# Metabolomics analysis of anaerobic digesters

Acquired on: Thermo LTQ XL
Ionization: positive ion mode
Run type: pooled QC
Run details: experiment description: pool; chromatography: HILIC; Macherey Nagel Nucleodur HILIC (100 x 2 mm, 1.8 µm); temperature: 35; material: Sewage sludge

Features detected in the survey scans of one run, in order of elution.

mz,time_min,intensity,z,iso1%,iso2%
81.987,13.47,6.2e4,-,-,-
112.895,13.47,3.1e4,-,-,-
345.170,13.47,1.0e4,-,-,-
306.263,13.47,9.9e3,-,-,-
164.120,13.47,9.2e3,-,-,-
288.117,13.48,2.0e4,-,-,-
286.123,13.48,1.9e4,-,-,-
382.029,13.48,1.0e4,-,-,-
83.060,13.48,9.4e3,-,-,-
194.656,13.48,9.3e3,-,-,-
146.093,13.50,1.4e4,-,-,-
261.130,13.50,1.1e4,-,-,-
182.031,13.50,9.9e3,-,-,-
193.141,13.50,7.9e3,-,-,-
140.001,13.51,1.5e5,-,-,-
192.141,13.51,1.0e5,1,8,-
114.892,13.51,1.2e4,-,-,-
449.219,13.51,9.5e3,-,-,-
165.109,13.53,1.8e5,-,-,-
286.121,13.53,2.9e4,-,-,-
150.094,13.53,1.7e4,-,-,-
151.096,13.53,1.5e4,-,-,-
455.348,13.53,1.3e4,-,-,-
217.104,13.53,1.1e4,-,-,-
104.992,13.54,3.7e5,-,-,-
136.940,13.54,3.4e5,-,-,-
164.107,13.54,7.4e4,-,-,-
311.095,13.54,1.4e4,-,-,-
74.096,13.56,1.1e5,-,-,-
309.099,13.56,3.5e4,-,-,-
344.985,13.56,8.7e3,-,-,-
286.107,13.57,2.3e4,-,-,-
96.921,13.57,1.8e4,-,-,-
98.974,13.57,1.3e4,-,-,-
153.089,13.57,8.6e3,-,-,-
158.012,13.59,8.3e4,-,-,-
158.993,13.59,8.4e3,-,-,-
200.018,13.60,2.5e4,-,-,-
325.069,13.60,2.3e4,-,-,-
284.085,13.60,1.8e4,-,-,-
82.026,13.60,1.2e4,-,-,-
158.983,13.60,1.1e4,-,-,-
324.061,13.60,7.7e3,-,-,-
131.117,13.62,1.0e5,-,-,-
278.955,13.62,9.0e4,-,-,-
185.021,13.62,1.1e4,-,-,-
223.010,13.62,9.5e3,-,-,-
180.978,13.63,3.7e5,-,-,-
146.093,13.63,2.8e4,-,-,-
183.047,13.63,2.6e4,-,-,-
240.999,13.65,1.2e5,-,-,-
338.967,13.65,1.1e5,1,12,-
298.994,13.65,2.4e4,-,-,-
496.956,13.65,1.5e4,-,-,-
420.971,13.65,1.5e4,-,-,-
262.041,13.65,1.2e4,-,-,-
165.109,13.66,2.5e5,-,-,-
317.989,13.66,1.5e4,-,-,-
572.942,13.66,1.3e4,-,-,-
158.012,13.68,2.9e5,-,-,-
436.944,13.68,2.2e4,-,-,-
118.086,13.68,1.6e4,-,-,-
81.520,13.68,1.5e4,-,-,-
414.321,13.68,1.3e4,-,-,-
181.982,13.68,9.3e3,-,-,-
305.157,13.68,8.2e3,-,-,-
98.975,13.69,3.9e4,-,-,-
117.113,13.69,1.2e4,-,-,-
164.107,13.70,8.9e4,-,-,-
200.027,13.70,4.9e4,-,-,-
200.019,13.70,4.3e4,-,-,-
200.028,13.70,3.8e4,-,-,-
220.021,13.70,3.3e4,-,-,-
212.087,13.73,1.5e4,-,-,-
181.031,13.73,1.1e4,-,-,-
102.034,13.73,7.9e3,-,-,-
222.005,13.75,9.4e4,-,-,-
268.102,13.75,1.1e4,-,-,-
124.086,13.75,8.4e3,-,-,-
260.196,13.76,2.0e4,-,-,-
201.020,13.76,1.0e4,-,-,-
384.082,13.78,3.8e4,-,-,-
98.975,13.78,3.5e4,-,-,-
77.071,13.78,2.4e4,-,-,-
261.047,13.78,1.3e4,-,-,-
61.047,13.78,1.2e4,-,-,-
90.525,13.78,1.0e4,-,-,-
199.941,13.78,8.5e3,-,-,-
143.994,13.79,1.4e4,-,-,-
159.015,13.79,8.8e3,-,-,-
551.354,13.81,1.8e4,-,-,-
177.006,13.81,1.1e4,-,-,-
398.989,13.81,1.1e4,-,-,-
452.917,13.81,8.7e3,-,-,-
240.015,13.82,2.3e4,-,-,-
139.987,13.82,1.0e4,-,-,-
98.975,13.84,3.3e4,-,-,-
185.021,13.84,9.7e3,-,-,-
268.103,13.85,1.5e4,-,-,-
391.284,13.85,1.3e4,-,-,-
243.287,13.85,9.6e3,-,-,-
163.132,13.87,8.6e3,-,-,-
96.922,13.88,1.5e4,-,-,-
157.997,13.88,1.0e4,-,-,-
326.067,13.90,1.8e4,-,-,-
325.072,13.93,3.0e4,-,-,-
164.079,13.93,1.5e4,-,-,-
166.112,13.93,1.3e4,-,-,-
191.022,13.93,9.6e3,-,-,-
123.091,13.94,3.8e5,-,-,-
309.098,13.94,1.6e4,-,-,-
124.086,13.94,1.1e4,-,-,-
223.010,13.94,1.0e4,-,-,-
98.975,13.96,3.4e4,-,-,-
164.140,13.96,1.7e4,-,-,-
200.014,13.96,1.5e4,-,-,-
199.001,13.96,1.3e4,-,-,-
286.106,13.96,1.3e4,-,-,-
239.106,13.96,1.1e4,-,-,-
256.949,13.96,1.1e4,-,-,-
164.118,13.97,2.0e4,-,-,-
104.107,13.99,2.1e4,-,-,-
114.091,13.99,1.6e4,-,-,-
256.952,13.99,1.4e4,-,-,-
181.981,13.99,9.9e3,-,-,-
207.159,13.99,8.3e3,-,-,-
120.966,14.00,1.6e5,-,-,-
150.094,14.00,1.5e4,-,-,-
164.121,14.00,1.1e4,-,-,-
356.939,14.00,8.9e3,-,-,-
80.993,14.02,1.1e4,-,-,-
551.354,14.02,1.1e4,-,-,-
200.028,14.03,2.6e4,-,-,-
339.971,14.03,8.7e3,-,-,-
98.000,14.03,8.5e3,-,-,-
325.072,14.05,2.3e4,-,-,-
164.099,14.05,1.4e4,-,-,-
177.006,14.05,1.3e4,-,-,-
261.130,14.05,1.2e4,-,-,-
197.960,14.06,1.2e4,-,-,-
165.109,14.07,2.4e5,-,-,-
590.425,14.07,9.6e3,-,-,-
159.015,14.07,8.1e3,-,-,-
120.966,14.09,1.7e5,-,-,-
200.018,14.09,3.6e4,-,-,-
105.042,14.10,2.6e4,-,-,-
455.347,14.10,1.1e4,-,-,-
356.472,14.10,9.6e3,-,-,-
200.019,14.12,3.2e4,-,-,-
274.274,14.12,1.1e4,-,-,-
200.041,14.12,1.1e4,-,-,-
218.974,14.12,9.6e3,-,-,-
212.086,14.13,1.3e4,-,-,-
151.096,14.13,1.2e4,-,-,-
277.477,14.13,1.2e4,-,-,-
508.332,14.13,1.0e4,-,-,-
164.103,14.16,3.4e4,-,-,-
192.052,14.16,1.3e4,-,-,-
201.020,14.16,1.0e4,-,-,-
101.071,14.18,5.3e4,-,-,-
164.049,14.18,1.5e4,-,-,-
286.107,14.18,1.3e4,-,-,-
60.045,14.18,1.1e4,-,-,-
181.981,14.18,8.3e3,-,-,-
74.096,14.19,1.1e5,-,-,-
98.975,14.19,3.5e4,-,-,-
325.072,14.19,1.7e4,-,-,-
81.520,14.19,1.4e4,-,-,-
163.132,14.19,1.2e4,-,-,-
232.929,14.19,8.7e3,-,-,-
166.113,14.21,2.0e4,-,-,-
200.031,14.21,1.8e4,-,-,-
309.099,14.21,1.4e4,-,-,-
223.010,14.21,1.2e4,-,-,-
455.348,14.21,1.0e4,-,-,-
257.977,14.21,9.2e3,-,-,-
105.042,14.22,4.4e4,-,-,-
178.125,14.22,3.5e4,-,-,-
256.952,14.22,1.8e4,-,-,-
611.355,14.22,1.3e4,-,-,-
218.943,14.22,1.1e4,-,-,-
197.960,14.22,1.0e4,-,-,-
256.939,14.22,8.5e3,-,-,-
324.061,14.22,8.2e3,-,-,-
568.331,14.22,8.1e3,-,-,-
326.068,14.24,2.1e4,-,-,-
320.978,14.24,1.2e4,-,-,-
200.008,14.24,1.1e4,-,-,-
193.143,14.25,1.2e4,-,-,-
139.989,14.28,1.1e4,-,-,-
146.980,14.28,9.0e3,-,-,-
256.949,14.30,1.8e4,-,-,-
330.896,14.30,7.7e3,-,-,-
200.018,14.31,3.5e4,-,-,-
158.986,14.31,1.5e4,-,-,-
307.488,14.31,1.5e4,-,-,-
185.021,14.31,1.1e4,-,-,-
105.042,14.33,2.7e4,-,-,-
144.982,14.33,1.9e4,-,-,-
139.989,14.33,9.4e3,-,-,-
165.109,14.34,2.7e5,-,-,-
98.975,14.34,3.1e4,-,-,-
203.040,14.34,1.7e4,-,-,-
398.976,14.34,1.6e4,-,-,-
194.654,14.34,9.8e3,-,-,-
158.002,14.34,9.3e3,-,-,-
185.046,14.36,3.2e4,-,-,-
200.010,14.36,8.8e3,-,-,-
266.036,14.36,7.9e3,-,-,-
164.113,14.37,7.1e4,-,-,-
200.019,14.37,4.1e4,-,-,-
158.012,14.39,3.0e5,-,-,-
165.050,14.39,1.2e5,1,14,-
201.072,14.39,3.6e4,-,-,-
81.987,14.39,2.9e4,-,-,-
185.048,14.39,2.3e4,-,-,-
300.024,14.39,2.2e4,-,-,-
177.007,14.39,1.8e4,-,-,-
303.005,14.39,1.6e4,-,-,-
77.004,14.39,1.2e4,-,-,-
322.990,14.40,2.4e4,-,-,-
180.975,14.40,1.1e4,-,-,-
183.061,14.42,1.4e5,1,11,11
175.119,14.42,2.9e4,-,-,-
77.071,14.42,2.5e4,-,-,-
225.072,14.42,1.8e4,-,-,-
240.986,14.42,1.6e4,-,-,-
166.114,14.42,1.4e4,-,-,-
82.026,14.42,1.4e4,-,-,-
164.098,14.42,1.3e4,-,-,-
184.045,14.43,3.3e5,-,-,-
282.013,14.43,6.7e4,-,-,-
81.988,14.43,5.7e4,-,-,-
301.008,14.43,4.8e4,-,-,-
142.034,14.43,2.9e4,-,-,-
338.962,14.43,1.7e4,-,-,-
165.000,14.43,1.2e4,-,-,-
200.034,14.43,1.0e4,-,-,-
197.960,14.43,8.5e3,-,-,-
186.043,14.44,3.1e4,-,-,-
164.096,14.44,1.0e4,-,-,-
206.027,14.44,8.4e3,-,-,-
202.056,14.46,6.3e4,1,14,-
257.977,14.46,1.1e4,-,-,-
181.031,14.46,1.1e4,-,-,-
458.997,14.46,8.9e3,-,-,-
98.000,14.47,1.5e4,-,-,-
284.011,14.47,1.5e4,-,-,-
143.018,14.47,1.3e4,-,-,-
164.123,14.47,1.3e4,-,-,-
167.048,14.47,1.2e4,-,-,-
342.035,14.47,8.5e3,-,-,-
288.116,14.47,8.1e3,-,-,-
139.992,14.49,1.1e4,-,-,-
222.026,14.49,9.7e3,-,-,-
166.054,14.49,9.2e3,-,-,-
228.493,14.49,9.2e3,-,-,-
172.907,14.50,8.6e3,-,-,-
64.016,14.52,1.2e4,-,-,-
168.123,14.52,1.0e4,-,-,-
287.116,14.53,9.3e4,-,-,-
124.024,14.53,1.8e4,-,-,-
330.897,14.53,1.0e4,-,-,-
60.057,14.53,9.8e3,-,-,-
159.015,14.53,9.7e3,-,-,-
139.987,14.53,9.2e3,-,-,-
480.279,14.53,8.7e3,-,-,-
146.980,14.55,1.3e4,-,-,-
131.162,14.55,1.2e4,-,-,-
198.483,14.55,1.0e4,-,-,-
411.321,14.55,9.8e3,-,-,-
167.110,14.56,1.2e4,-,-,-
112.896,14.58,1.6e4,-,-,-
391.284,14.58,1.4e4,-,-,-
157.997,14.58,1.2e4,-,-,-
164.107,14.59,8.6e4,-,-,-
200.019,14.59,5.2e4,-,-,-
496.956,14.59,1.8e4,-,-,-
151.096,14.59,1.4e4,-,-,-
551.353,14.59,1.0e4,-,-,-
165.109,14.61,2.8e5,-,-,-
158.987,14.61,1.4e4,-,-,-
81.520,14.62,3.0e4,-,-,-
146.094,14.64,3.3e4,-,-,-
105.042,14.64,2.5e4,-,-,-
114.091,14.64,1.6e4,-,-,-
98.975,14.65,7.0e4,-,-,-
512.930,14.65,2.4e4,-,-,-
164.121,14.65,1.5e4,-,-,-
301.984,14.65,1.4e4,-,-,-
243.287,14.65,1.1e4,-,-,-
141.005,14.67,2.8e4,-,-,-
358.368,14.67,9.1e3,-,-,-
183.047,14.68,3.1e4,-,-,-
277.478,14.68,2.3e4,-,-,-
90.526,14.68,2.3e4,-,-,-
107.031,14.68,1.7e4,-,-,-
164.080,14.68,1.7e4,-,-,-
185.021,14.68,1.7e4,-,-,-
139.989,14.68,1.3e4,-,-,-
299.987,14.68,1.0e4,-,-,-
219.013,14.68,9.5e3,-,-,-
356.940,14.68,9.0e3,-,-,-
181.981,14.68,8.0e3,-,-,-
164.171,14.70,1.9e4,-,-,-
164.140,14.70,1.6e4,-,-,-
66.149,14.70,1.3e4,-,-,-
165.109,14.71,3.0e5,-,-,-
320.978,14.71,2.0e4,-,-,-
365.969,14.71,1.2e4,-,-,-
330.337,14.73,1.1e4,-,-,-
192.544,14.73,8.9e3,-,-,-
201.026,14.74,2.9e5,-,-,-
237.979,14.74,3.8e4,-,-,-
200.031,14.74,1.9e4,-,-,-
172.908,14.74,9.6e3,-,-,-
268.102,14.74,9.2e3,-,-,-
98.000,14.74,9.0e3,-,-,-
146.094,14.75,2.2e4,-,-,-
158.982,14.75,2.0e4,-,-,-
204.141,14.75,1.6e4,-,-,-
158.002,14.75,1.4e4,-,-,-
473.990,14.75,9.6e3,-,-,-
242.087,14.77,1.9e4,-,-,-
164.124,14.77,1.1e4,-,-,-
193.143,14.77,9.1e3,-,-,-
98.975,14.78,6.7e4,-,-,-
217.049,14.78,6.3e4,-,-,-
166.114,14.78,1.5e4,-,-,-
114.091,14.80,2.0e4,-,-,-
164.120,14.80,1.8e4,-,-,-
201.020,14.80,1.6e4,-,-,-
167.109,14.80,8.0e3,-,-,-
256.964,14.81,2.8e5,1,7,-
354.941,14.81,1.1e5,-,-,-
414.953,14.81,7.4e4,1,12,-
474.974,14.81,3.2e4,-,-,-
202.027,14.81,3.2e4,-,-,-
139.999,14.81,2.6e4,-,-,-
191.022,14.81,2.0e4,-,-,-
391.283,14.81,1.2e4,-,-,-
267.172,14.81,9.1e3,-,-,-
241.049,14.83,6.2e4,-,-,-
377.007,14.83,4.9e4,1,15,-
261.047,14.83,2.1e4,-,-,-
223.010,14.83,1.8e4,-,-,-
150.094,14.83,1.4e4,-,-,-
162.989,14.83,1.4e4,-,-,-
260.957,14.83,1.1e4,-,-,-
262.042,14.83,1.1e4,-,-,-
158.990,14.83,8.1e3,-,-,-
524.305,14.84,1.3e4,-,-,-
197.960,14.84,1.3e4,-,-,-
256.955,14.84,1.0e4,-,-,-
277.105,14.84,9.7e3,-,-,-
164.106,14.86,8.1e4,-,-,-
204.015,14.86,7.1e4,-,-,-
200.019,14.86,6.5e4,-,-,-
479.276,14.86,3.9e4,-,-,-
158.985,14.86,3.1e4,-,-,-
200.031,14.86,2.6e4,-,-,-
414.321,14.86,1.6e4,-,-,-
455.980,14.86,1.3e4,-,-,-
207.159,14.86,1.2e4,-,-,-
259.060,14.86,1.1e4,-,-,-
181.024,14.86,7.9e3,-,-,-
200.026,14.87,6.8e4,-,-,-
98.975,14.87,5.9e4,-,-,-
268.097,14.87,1.9e4,-,-,-
82.026,14.87,1.6e4,-,-,-
228.494,14.87,1.6e4,-,-,-
102.033,14.87,1.5e4,-,-,-
303.068,14.87,1.1e4,-,-,-
375.250,14.87,1.1e4,-,-,-
358.012,14.89,3.0e4,-,-,-
572.942,14.89,1.8e4,-,-,-
200.009,14.89,1.7e4,-,-,-
146.099,14.89,1.6e4,-,-,-
177.007,14.89,1.6e4,-,-,-
330.897,14.89,1.5e4,-,-,-
232.929,14.89,1.1e4,-,-,-
168.122,14.89,1.0e4,-,-,-
165.109,14.90,2.8e5,-,-,-
164.103,14.90,3.2e4,-,-,-
298.994,14.90,2.7e4,-,-,-
164.100,14.90,1.8e4,-,-,-
325.073,14.90,1.8e4,-,-,-
222.026,14.90,1.2e4,-,-,-
176.139,14.90,1.2e4,-,-,-
317.989,14.92,3.1e4,-,-,-
356.472,14.92,2.7e4,-,-,-
208.557,14.92,1.5e4,-,-,-
274.274,14.92,1.4e4,-,-,-
420.280,14.92,1.1e4,-,-,-
164.115,14.93,3.2e4,-,-,-
307.488,14.93,2.2e4,-,-,-
143.994,14.93,2.1e4,-,-,-
316.001,14.95,6.9e4,-,-,-
218.996,14.95,3.5e4,-,-,-
104.992,14.95,2.9e4,-,-,-
